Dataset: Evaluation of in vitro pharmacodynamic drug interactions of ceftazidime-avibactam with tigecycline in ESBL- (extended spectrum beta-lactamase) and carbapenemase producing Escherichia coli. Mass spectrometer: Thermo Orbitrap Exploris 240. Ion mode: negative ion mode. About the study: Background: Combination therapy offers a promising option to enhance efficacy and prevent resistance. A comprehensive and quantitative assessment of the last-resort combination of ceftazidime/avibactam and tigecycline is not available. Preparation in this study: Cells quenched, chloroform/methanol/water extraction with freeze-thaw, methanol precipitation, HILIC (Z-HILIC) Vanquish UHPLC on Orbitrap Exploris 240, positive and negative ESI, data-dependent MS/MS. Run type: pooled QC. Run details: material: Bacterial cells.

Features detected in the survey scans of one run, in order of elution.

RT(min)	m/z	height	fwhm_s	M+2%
8.95	830.0746	1.6e5	5	-
8.96	141.0405	1.5e6	9	-
8.96	140.9951	1.2e6	6	-
8.96	128.0048	7.0e5	7	-
8.96	141.0092	4.5e5	12	-
8.96	308.0310	3.0e5	13	-
8.96	143.0237	2.9e5	4	-
8.96	223.0665	2.1e5	9	-
8.97	387.0114	1.1e6	7	-
8.97	338.0571	8.5e5	7	-
8.97	584.0659	6.4e5	6	-
8.97	662.0611	2.9e5	4	-
8.97	140.9724	2.2e5	9	-
8.99	170.0437	8.0e5	7	-
8.99	666.0685	5.4e5	6	-
8.99	748.0716	3.6e5	7	-
8.99	252.0467	2.3e5	5	-
8.99	768.0200	1.9e5	9	-
9.00	334.0499	4.0e5	7	-
9.00	731.0121	3.6e5	18	-
9.00	223.0131	3.4e5	6	-
9.00	348.9666	1.3e5	7	-
9.01	92.0476	1.1e6	12	-
9.01	420.0605	1.1e6	7	-
9.01	502.0631	9.3e5	7	-
9.01	88.0405	5.0e5	10	-
9.01	256.0538	4.7e5	7	-
9.01	416.0534	4.4e5	9	-
9.01	498.0560	3.9e5	6	-
9.01	172.9580	3.0e5	18	-
9.01	744.0651	1.5e5	4	-
9.01	121.0886	1.3e5	7	-
9.02	196.9945	5.1e5	11	-
9.02	738.9994	2.5e5	3	-
9.02	580.0588	2.5e5	5	-
9.02	147.9467	2.1e5	9	-
9.02	463.0127	1.3e5	6	-
9.03	155.0327	1.9e5	6	-
9.03	143.0238	1.5e5	5	-
9.04	405.0875	2.5e5	6	-
9.04	813.0150	1.1e5	6	-
9.05	61.9884	1.5e6	7	-
9.05	390.0012	3.0e5	18	-
9.05	345.0159	2.4e5	18	-
9.05	487.0901	1.6e5	6	-
9.05	470.9878	1.5e5	17	-
9.05	388.9851	1.4e5	21	-
9.06	143.9915	8.5e5	34	-
9.06	403.0007	8.1e5	16	-
9.06	323.0839	3.7e5	5	-
9.06	427.0191	2.2e5	13	-
9.06	472.0040	1.9e5	11	-
9.06	509.0218	1.8e5	11	-
9.06	552.9907	1.8e5	3	-
9.06	821.0027	1.6e5	5	-
9.06	180.9570	1.3e5	4	-
9.06	143.0238	1.1e5	5	-
9.06	299.0065	9.9e4	31	-
9.07	159.0777	9.2e5	6	-
9.07	241.0808	9.1e5	6	-
9.07	802.0134	1.3e5	5	-
9.07	171.0276	9.1e4	7	-
9.07	716.9973	8.9e4	6	-
9.08	141.0208	1.4e6	5	-
9.08	320.9972	4.7e5	23	-
9.08	486.0066	1.1e5	6	-
9.08	76.2565	1.1e5	5	-
9.08	634.9935	1.0e5	7	-
9.09	244.0552	1.6e5	6	-
9.09	134.0474	9.2e4	12	-
9.09	170.0920	8.4e4	11	-
9.10	112.9226	1.1e5	8	-
9.10	447.0353	1.0e5	14	-
9.12	234.9760	1.5e5	121	-
9.12	304.9519	9.6e4	6	-
9.13	203.0643	2.4e5	13	-
9.13	778.0881	1.1e5	6	-
9.14	207.0421	1.1e6	26	-
9.15	532.0799	5.9e5	9	-
9.15	696.0855	2.1e5	11	-
9.15	240.9698	1.3e5	61	-
9.15	282.0573	8.3e4	11	-
9.16	450.0771	8.3e5	10	-
9.16	286.0707	7.9e5	11	-
9.16	141.0403	3.9e5	7	-
9.16	614.0826	3.4e5	9	-
9.16	436.0615	1.9e5	12	-
9.16	136.8633	1.5e5	6	-
9.17	368.0742	1.0e6	11	-
9.17	267.1181	6.3e5	10	-
9.17	200.0542	2.8e5	11	-
9.17	118.0511	2.5e5	10	-
9.17	354.0585	1.5e5	14	-
9.17	518.0643	1.3e5	14	-
9.17	600.0673	1.0e5	6	-
9.17	266.1149	9.6e4	8	-
9.17	364.0608	9.4e4	9	-
9.17	180.0232	9.3e4	16	-
9.17	115.0402	9.0e4	557	-
9.19	76.0315	2.4e5	12	-
